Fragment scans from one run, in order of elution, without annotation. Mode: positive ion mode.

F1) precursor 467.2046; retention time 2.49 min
241.113 15
257.107 5
324.113 10
449.194 33
450.198 9
467.207 100

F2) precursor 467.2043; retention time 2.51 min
241.113 4
285.104 6
324.111 6
449.198 23
450.197 5
467.206 100

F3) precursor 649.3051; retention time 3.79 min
645.272 10
646.274 4
647.291 27
649.309 100

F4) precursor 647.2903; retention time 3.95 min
634.240 4
647.294 100

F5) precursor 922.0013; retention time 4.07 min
789.993 4
922.008 100

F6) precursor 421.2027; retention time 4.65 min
195.075 5
223.106 7
239.101 9
278.119 6
305.110 8
335.145 6
348.152 8
349.158 6
377.190 11
378.193 8
403.196 10
404.197 6
421.205 100

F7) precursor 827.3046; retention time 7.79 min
175.035 7
207.061 20
297.130 5
489.205 22
490.208 6
499.186 6
561.262 7
583.250 12
723.356 12
745.337 10
827.309 100

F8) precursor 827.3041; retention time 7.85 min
207.062 10
237.069 10
377.153 7
415.169 5
489.206 33
499.186 11
561.266 7
583.247 12
745.334 6
827.310 100

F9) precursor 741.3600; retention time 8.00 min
467.223 12
468.224 5
567.277 4
741.365 100

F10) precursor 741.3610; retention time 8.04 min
297.132 4
467.224 9
549.265 4
567.281 4
597.286 4
741.365 100

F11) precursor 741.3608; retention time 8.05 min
297.131 3
466.213 4
467.221 11
549.272 4
567.277 4
741.365 100

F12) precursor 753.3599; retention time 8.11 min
297.130 2
753.364 100

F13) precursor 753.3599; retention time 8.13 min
297.132 1
411.195 2
579.278 2
580.282 2
753.365 100

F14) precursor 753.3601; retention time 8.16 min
297.132 2
479.229 2
561.264 1
579.275 4
580.280 2
753.365 100

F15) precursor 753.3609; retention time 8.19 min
579.275 4
753.365 100

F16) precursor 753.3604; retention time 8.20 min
158.965 4
753.365 100

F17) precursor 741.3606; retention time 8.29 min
739.347 11
741.366 100

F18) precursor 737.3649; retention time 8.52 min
563.285 3
737.369 100

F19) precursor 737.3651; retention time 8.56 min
737.369 100

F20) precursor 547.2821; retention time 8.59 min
357.202 2
373.197 7
447.234 14
529.268 2
547.286 100

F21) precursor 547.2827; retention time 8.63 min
373.196 5
447.233 13
448.237 3
547.286 100

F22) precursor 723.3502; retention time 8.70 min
249.108 1
297.131 2
298.134 1
405.187 1
409.178 1
411.196 1
449.212 2
477.206 1
533.268 1
549.266 3
550.270 1
561.268 1
579.275 2
705.347 1
721.372 1
723.354 100

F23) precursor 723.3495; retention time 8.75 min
297.128 4
549.262 5
580.273 2
723.354 100

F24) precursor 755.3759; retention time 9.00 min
297.133 3
581.295 2
611.304 2
705.343 2
755.380 100

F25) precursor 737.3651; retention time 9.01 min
311.145 4
449.211 3
563.282 3
593.289 4
737.369 100

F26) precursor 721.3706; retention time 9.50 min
547.286 20
721.375 100

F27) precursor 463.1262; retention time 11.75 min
149.047 8
191.003 6
207.033 99
208.035 20
209.030 9
223.064 30
224.066 9
225.044 16
265.021 12
266.999 23
268.000 7
281.051 100
282.050 26
283.047 14
299.061 15
299.260 12
355.072 7
419.216 14
420.217 5
459.330 7

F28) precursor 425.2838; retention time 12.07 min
425.286 100
425.350 5

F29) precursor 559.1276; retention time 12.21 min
207.033 6
208.035 2
209.031 1
223.064 7
224.066 3
225.044 2
225.062 4
227.043 1
266.999 7
268.000 5
268.997 5
281.051 6
282.051 4
283.049 3
284.050 1
285.007 1
286.012 1
297.081 1
299.063 1
341.019 1
342.015 1
343.014 1
355.070 7
356.070 7
357.068 6
358.070 1
359.067 1
559.130 100

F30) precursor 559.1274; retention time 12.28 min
207.033 7
209.030 3
216.942 4
223.064 10
224.066 6
225.060 4
267.000 8
268.000 8
268.997 4
281.053 7
282.051 5
283.049 5
355.070 5
356.071 10
357.066 9
358.069 5
559.130 100

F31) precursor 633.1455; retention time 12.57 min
207.033 4
208.033 1
209.031 1
223.064 5
224.066 2
225.062 1
266.999 8
267.999 3
268.997 3
269.997 1
281.051 5
282.051 3
283.049 2
285.009 1
286.011 1
299.062 1
341.017 4
342.017 3
343.015 2
344.014 1
355.069 10
356.069 7
357.067 6
358.067 2
359.064 1
429.088 1
431.086 1
633.148 100

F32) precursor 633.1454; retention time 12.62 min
147.068 1
207.033 4
208.033 2
209.030 1
223.064 6
224.065 1
225.043 1
225.062 1
266.999 8
267.999 4
268.996 3
281.051 5
282.052 3
283.049 3
285.009 1
286.009 1
287.008 1
299.061 1
341.017 3
342.017 2
343.016 2
344.015 1
355.069 10
356.069 7
357.067 6
358.067 2
373.099 1
633.148 100

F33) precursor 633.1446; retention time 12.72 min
200.953 5
207.032 5
223.064 10
224.067 5
226.951 9
267.000 11
268.000 8
268.997 6
281.051 13
282.049 7
294.903 5
342.017 6
355.069 17
356.070 11
357.067 9
631.433 5
633.148 100

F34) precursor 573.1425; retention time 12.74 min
147.069 5
174.954 4
190.942 5
200.954 4
207.033 4
208.034 4
216.940 4
223.062 10
224.063 4
237.080 27
238.081 10
239.076 11
267.000 8
268.995 4
281.051 19
282.050 12
283.050 12
284.048 4
299.066 4
300.065 5
328.962 4
342.017 4
343.016 5
355.069 6
356.068 15
357.065 8
415.032 4
573.145 100

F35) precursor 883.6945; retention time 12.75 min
158.967 7
200.954 5
226.955 5
881.704 25
883.700 100

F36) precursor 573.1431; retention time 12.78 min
147.069 3
163.062 2
207.033 4
208.035 2
209.031 1
223.064 5
224.065 2
237.080 15
238.081 7
239.077 7
267.000 5
267.999 4
268.997 4
281.051 10
282.051 8
283.049 9
284.049 2
299.061 2
327.968 2
328.962 2
341.016 2
342.017 2
343.015 2
355.069 6
356.069 7
357.066 5
358.068 2
573.145 100

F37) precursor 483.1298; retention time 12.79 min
207.034 35
208.034 23
209.032 9
216.941 8
221.086 22
222.085 11
223.065 18
224.064 21
225.045 11
265.020 4
266.021 5
267.000 23
268.000 25
268.997 20
281.052 44
282.052 52
283.049 38
284.048 9
287.010 6
299.062 6
300.062 7
301.057 6
355.068 15
356.070 16
357.067 8
483.131 100

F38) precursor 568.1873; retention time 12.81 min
147.068 15
207.034 34
207.069 6
208.033 5
209.030 5
221.085 6
223.064 28
224.065 6
237.080 68
238.080 20
239.078 11
266.999 60
267.999 12
268.996 7
281.051 100
282.051 15
283.049 12
285.008 7
299.061 7
326.965 15
341.017 16
342.018 7
343.016 5
355.070 58
356.070 17
357.068 10
415.036 5
416.036 5

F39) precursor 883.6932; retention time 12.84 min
200.955 4
226.950 4
336.926 4
411.185 7
881.703 30
883.701 100

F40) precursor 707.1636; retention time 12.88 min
147.069 1
207.033 3
208.034 1
209.031 1
223.064 4
224.065 1
225.062 1
266.999 6
268.000 2
268.997 2
281.051 6
282.052 3
283.049 2
285.009 1
299.062 1
341.017 7
342.018 4
343.015 3
344.016 1
355.069 12
356.070 7
357.067 6
358.067 1
371.100 1
429.086 1
430.089 1
431.085 1
707.168 100

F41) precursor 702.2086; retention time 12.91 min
147.068 6
149.047 5
207.033 15
221.085 4
223.064 27
224.065 4
225.044 3
266.999 35
268.000 7
268.998 4
281.051 47
282.051 11
283.049 5
285.010 5
297.082 4
299.061 5
341.017 52
342.018 14
343.014 9
355.069 100
356.070 26
357.067 15
358.068 3
359.027 6
371.100 7
429.087 12
430.088 4
431.086 3

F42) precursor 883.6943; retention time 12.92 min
200.954 5
226.951 5
336.928 4
881.705 27
883.700 100

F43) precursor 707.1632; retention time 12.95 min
147.068 2
207.033 4
208.034 2
221.084 2
223.064 9
224.065 3
225.062 2
266.999 8
268.000 5
268.998 2
281.051 8
282.051 5
283.050 4
341.017 11
342.018 9
343.015 6
344.014 2
355.069 15
356.070 12
357.067 8
358.069 2
359.028 2
359.064 2
371.099 2
429.090 2
430.089 2
431.087 2
707.167 100

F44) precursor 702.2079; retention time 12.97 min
147.068 12
200.952 7
207.034 18
221.085 11
223.064 40
224.065 8
225.043 9
226.953 9
267.000 38
268.001 6
268.997 5
281.051 48
282.051 19
283.048 12
285.009 5
297.082 5
299.062 7
341.018 59
342.018 20
343.016 17
344.013 5
355.069 100
356.069 27
357.067 15
359.027 6
371.100 12
429.088 18
430.088 6

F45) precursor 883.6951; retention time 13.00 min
158.965 3
200.951 4
226.951 3
783.685 3
881.609 3
881.704 28
883.699 100

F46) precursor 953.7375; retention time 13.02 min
158.967 2
200.953 2
226.951 3
277.148 2
297.298 4
298.298 2
311.311 2
312.315 2
529.432 2
530.429 3
531.424 2
953.744 100

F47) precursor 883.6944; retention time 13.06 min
158.967 4
200.953 4
226.953 5
413.265 9
881.705 36
883.699 100

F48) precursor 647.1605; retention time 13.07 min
200.954 1
207.033 3
208.034 1
221.085 1
223.064 3
237.080 14
238.080 7
239.076 4
266.999 10
267.999 6
268.996 5
281.051 12
282.052 4
283.048 4
284.050 1
285.010 1
299.062 2
341.017 5
342.017 4
343.016 3
344.016 1
355.069 16
356.069 9
357.067 9
358.067 3
359.066 1
371.100 2
647.164 100

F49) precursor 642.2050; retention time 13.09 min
147.068 5
207.033 11
207.069 3
221.085 8
223.064 14
224.064 2
237.080 57
238.081 10
239.077 6
266.999 44
267.999 8
268.996 5
281.051 45
282.051 11
283.048 5
285.009 6
299.061 6
341.017 30
342.018 6
343.015 6
355.069 100
356.070 26
357.067 13
358.067 3
359.028 4
371.100 3
400.983 2
429.088 4

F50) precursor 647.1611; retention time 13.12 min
147.069 2
207.033 2
207.069 1
209.031 1
221.086 1
223.064 3
225.046 1
225.061 1
237.080 12
238.081 5
239.077 3
266.999 10
268.000 4
268.997 3
281.051 8
282.052 4
283.048 3
285.008 2
299.061 2
341.018 5
342.017 3
343.015 3
355.069 15
356.070 11
357.067 9
358.068 2
359.065 1
647.164 100

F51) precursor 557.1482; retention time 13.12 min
148.956 2
207.033 12
208.033 4
209.031 4
216.942 7
221.086 4
223.064 7
224.064 4
225.044 3
225.062 3
266.999 10
268.000 7
268.997 9
281.051 10
282.052 10
283.050 5
284.048 2
285.009 2
286.010 2
301.057 2
341.016 4
342.019 4
343.017 2
355.069 10
356.070 8
357.067 9
358.066 2
557.151 100

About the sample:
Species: Streptomyces
MS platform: Bruker maXis ESI Quadrupole TOF
Preparation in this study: Strains grown on YPM agar up to 14 days; agar cores extracted with MeOH, SPE (Evolute ABN), C18 UPLC with water/MeOH 0.1% formic acid gradient, Bruker maXis Q-TOF positive ESI, m/z 150-1550.
Material: agar culture extract
Extract: methanol, solid phase extraction
Medium: YPM agar
